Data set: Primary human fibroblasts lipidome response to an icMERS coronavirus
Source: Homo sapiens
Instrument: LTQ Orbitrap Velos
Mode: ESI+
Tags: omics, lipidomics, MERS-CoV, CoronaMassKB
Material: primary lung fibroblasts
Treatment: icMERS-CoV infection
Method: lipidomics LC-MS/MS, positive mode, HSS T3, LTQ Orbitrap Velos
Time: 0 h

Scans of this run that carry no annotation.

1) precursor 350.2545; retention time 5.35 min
strong (>30%): 292.186 332.248
medium (5-30%): 96.985 99.118 113.038 125.102 157.103 276.246 286.297 287.190 290.297 293.264 319.196 333.161

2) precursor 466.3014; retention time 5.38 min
strong (>30%): 123.068 369.291 385.282 403.246 408.255 419.256 421.285 448.278 449.317
medium (5-30%): 112.979 156.991 392.435 431.203 434.292

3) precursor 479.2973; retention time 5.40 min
strong (>30%): 385.275 392.403 403.318 405.387 416.287 421.343 434.818 461.339 462.305
medium (5-30%): 348.128 393.290 419.441 443.335 447.540

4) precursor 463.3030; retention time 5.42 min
strong (>30%): 387.358 405.338 418.301 445.351 446.165 455.001
medium (5-30%): 327.091 337.301 369.273 389.311 400.373 428.282 447.253 453.971

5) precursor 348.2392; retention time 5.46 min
strong (>30%): 97.098 113.063 123.048 127.004 169.079 185.082 235.162 285.196 330.297 331.362
medium (5-30%): 125.053 153.054 265.262 302.267

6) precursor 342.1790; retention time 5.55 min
strong (>30%): 297.103 324.292 325.288
medium (5-30%): 122.972 137.142 140.065 177.192 244.194 254.171 265.244 282.192 299.293 310.294 327.216

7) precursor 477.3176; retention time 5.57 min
strong (>30%): 403.403 419.266 420.442 421.398 445.382 459.323 460.404
medium (5-30%): 255.167 364.370 383.311 385.294 401.215 441.408 469.553

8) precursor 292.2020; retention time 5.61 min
strong (>30%): 209.143 247.165 274.134
medium (5-30%): 113.030 190.153 235.108 256.228 262.190 275.090
weak (<5%): 141.116 218.142 234.037 260.206

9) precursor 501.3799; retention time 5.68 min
strong (>30%): 182.095
medium (5-30%): 237.229 253.132 255.151 311.189 313.252 353.215 369.237 427.354 441.246 443.298 456.256 483.407 484.446

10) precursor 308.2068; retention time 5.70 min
strong (>30%): 290.342 291.304
medium (5-30%): 101.036 249.246 251.077 252.151 263.261 278.253
weak (<5%): 145.931 224.122

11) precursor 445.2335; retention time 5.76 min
strong (>30%): 255.147 313.258 371.350 385.312 429.189
medium (5-30%): 195.171 197.110 253.261 269.287 329.201 357.363 387.200 427.423 428.470

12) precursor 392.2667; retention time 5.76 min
strong (>30%): 292.202
medium (5-30%): 149.023 289.202 290.206 307.213 308.216 373.261 374.264
weak (<5%): 150.026

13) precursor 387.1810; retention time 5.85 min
strong (>30%): 104.990 281.068
medium (5-30%): 118.946 126.920 144.953 197.020 233.084 239.198 263.011 265.077 271.101 313.139 369.212
weak (<5%): 211.073

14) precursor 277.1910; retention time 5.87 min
strong (>30%): 259.189
medium (5-30%): 123.082 149.073 203.086 207.126 219.097 231.129 235.173 241.236 245.144 249.208 260.172
weak (<5%): 132.165 165.115

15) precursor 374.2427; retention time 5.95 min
strong (>30%): 291.265 311.260 329.238 356.237 357.220
medium (5-30%): 169.056 255.105 271.227 273.265 290.075 300.301 314.127 339.203 365.901

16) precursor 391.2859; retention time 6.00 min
strong (>30%): 148.915 279.131 289.212 373.284
medium (5-30%): 113.062 166.898 261.113 307.248 374.364
weak (<5%): 71.011 333.173

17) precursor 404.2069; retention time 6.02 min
strong (>30%): 341.244 359.307 386.330 387.321
medium (5-30%): 153.014 251.283 281.220 307.078 323.386 325.307 330.336 344.326 360.253 385.336

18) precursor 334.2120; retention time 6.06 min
strong (>30%): 316.236
medium (5-30%): 250.136 251.169 260.172 292.275 293.279

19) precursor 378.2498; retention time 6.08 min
strong (>30%): 292.215 360.273
medium (5-30%): 333.321 361.329

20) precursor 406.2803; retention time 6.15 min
strong (>30%): 344.197 362.243
medium (5-30%): 305.169 334.212 362.121 372.226 390.274
weak (<5%): 128.954

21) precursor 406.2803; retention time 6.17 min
strong (>30%): 362.182 390.272
medium (5-30%): 292.259 305.143 344.298 372.296 389.245
weak (<5%): 332.279 334.218

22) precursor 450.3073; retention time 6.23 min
strong (>30%): 387.301 392.254 432.311
medium (5-30%): 156.952 292.216 363.325 369.312 373.341 374.098 391.075 393.210 394.171 405.275 433.230

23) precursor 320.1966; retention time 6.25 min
strong (>30%): 302.199 303.112
medium (5-30%): 214.125 216.110 235.244 236.177 237.199 251.196 255.117 256.132 261.110 261.989 275.237 285.137

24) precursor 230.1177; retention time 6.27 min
strong (>30%): 198.096 212.125 213.138
medium (5-30%): 110.888 123.014 142.080 177.209
weak (<5%): 197.077

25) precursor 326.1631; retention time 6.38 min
strong (>30%): 243.169 281.259 294.177 308.259 309.297
medium (5-30%): 197.131 225.217 238.249 244.064 251.177 253.237 265.872 267.301 268.229

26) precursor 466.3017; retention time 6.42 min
strong (>30%): 448.404 449.330
medium (5-30%): 403.382 408.411 419.362 421.402
weak (<5%): 420.661

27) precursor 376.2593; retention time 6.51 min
strong (>30%): 293.227 302.223 358.234
medium (5-30%): 292.250 313.304 340.324 359.325

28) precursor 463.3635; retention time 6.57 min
strong (>30%): 376.334
medium (5-30%): 400.371 405.379 418.332 445.504 446.238 454.952
weak (<5%): 403.218

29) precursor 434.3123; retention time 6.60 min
strong (>30%): 333.210 389.231
medium (5-30%): 376.256 388.199 416.175
weak (<5%): 292.220 332.228 371.238 392.262

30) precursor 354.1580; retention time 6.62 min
strong (>30%): 103.059 175.133 336.291 337.199
medium (5-30%): 252.961 270.178 291.186 294.177 296.197 298.320 308.062 318.311 322.351 324.217
